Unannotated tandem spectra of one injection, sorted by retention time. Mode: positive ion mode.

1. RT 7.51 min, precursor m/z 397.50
55.0545,0.08
59.0606,1.00
65.0387,0.06
67.0544,0.06
70.0652,0.08
79.0590,0.11
80.0543,0.08
84.0875,0.07
86.0417,0.14
89.0658,0.07
91.0594,0.13
95.0535,0.07
100.1155,0.22
115.0543,0.08

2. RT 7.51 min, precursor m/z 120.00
53.0389,0.19
55.0545,1.00
56.0498,0.18
58.0654,0.22
60.0446,0.47
67.0544,0.17
79.0590,0.23
80.0543,0.17
83.0931,0.17
86.1033,0.21
91.0594,0.19
96.0488,0.48
96.0725,0.17
111.0917,0.20

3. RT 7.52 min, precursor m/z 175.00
51.0233,0.25
53.0389,0.21
65.0387,0.31
79.0590,0.21
86.0417,0.22
89.0447,0.20
89.0658,1.00
91.0594,0.26
98.9787,0.27
115.0543,0.35
120.0809,0.35
133.0284,0.25
148.0758,0.28
150.0663,0.47

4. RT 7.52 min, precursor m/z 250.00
53.0389,0.22
59.0606,1.00
65.0387,0.29
77.0409,0.20
79.0590,0.19
80.0543,0.28
84.0875,0.25
89.0658,0.24
91.0594,0.36
95.0535,0.20
100.1155,0.44
115.0542,0.39
202.0862,0.44
216.1019,0.29

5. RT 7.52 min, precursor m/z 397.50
53.0389,0.06
55.0546,0.08
59.0606,1.00
67.0544,0.06
70.0652,0.08
79.0591,0.10
80.0544,0.08
84.0875,0.07
86.0418,0.13
89.0658,0.06
91.0595,0.14
95.0535,0.07
100.1155,0.22
115.0543,0.08

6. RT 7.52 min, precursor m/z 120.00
53.0389,0.19
55.0545,1.00
58.0654,0.21
60.0446,0.43
67.0544,0.17
79.0590,0.22
80.0543,0.17
83.0930,0.16
86.1032,0.20
95.0647,0.17
96.0487,0.46
96.0725,0.18
97.0793,0.17
111.0917,0.18

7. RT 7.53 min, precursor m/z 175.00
51.0233,0.26
53.0389,0.22
65.0387,0.34
86.0417,0.22
89.0446,0.22
89.0658,1.00
91.0594,0.27
95.0535,0.22
98.9787,0.28
115.0543,0.38
120.0808,0.33
133.0284,0.30
148.0758,0.26
150.0663,0.45

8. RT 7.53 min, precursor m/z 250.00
53.0389,0.23
55.0546,0.19
59.0606,1.00
65.0387,0.27
77.0409,0.21
80.0543,0.27
84.0875,0.24
89.0658,0.25
91.0594,0.32
95.0535,0.23
100.1155,0.47
115.0543,0.38
202.0863,0.43
216.1020,0.27

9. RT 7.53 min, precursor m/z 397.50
53.0389,0.06
55.0546,0.09
59.0606,1.00
67.0544,0.06
70.0652,0.07
79.0591,0.10
80.0544,0.08
84.0875,0.06
86.0418,0.13
89.0658,0.06
91.0595,0.13
95.0535,0.07
100.1155,0.20
115.0543,0.08

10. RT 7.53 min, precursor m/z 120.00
53.0389,0.18
55.0545,1.00
58.0654,0.20
60.0446,0.41
67.0544,0.16
70.0652,0.15
79.0590,0.19
80.0543,0.17
83.0930,0.17
86.1033,0.17
95.0647,0.16
96.0487,0.44
96.0725,0.17
111.0917,0.17

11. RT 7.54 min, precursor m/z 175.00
51.0233,0.22
53.0389,0.18
65.0387,0.27
86.0417,0.18
89.0447,0.19
89.0658,1.00
91.0594,0.22
95.0535,0.17
98.9787,0.21
115.0543,0.33
120.0808,0.34
133.0284,0.26
148.0757,0.23
150.0663,0.38

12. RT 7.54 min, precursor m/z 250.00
53.0389,0.24
55.0546,0.19
59.0606,1.00
65.0387,0.28
77.0409,0.21
80.0543,0.25
84.0875,0.24
89.0658,0.30
91.0594,0.34
95.0535,0.22
100.1155,0.54
115.0543,0.37
202.0863,0.49
216.1021,0.32

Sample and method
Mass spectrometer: Q Exactive HF-X
Preparation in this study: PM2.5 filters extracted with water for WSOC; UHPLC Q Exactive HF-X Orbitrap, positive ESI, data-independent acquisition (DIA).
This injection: material: urban dust reference material; extract: water (water-soluble organic compounds); run type: standard
Data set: MCOH LC-Orbitrap HRMS ESI+ WSOC Dataset
Keywords: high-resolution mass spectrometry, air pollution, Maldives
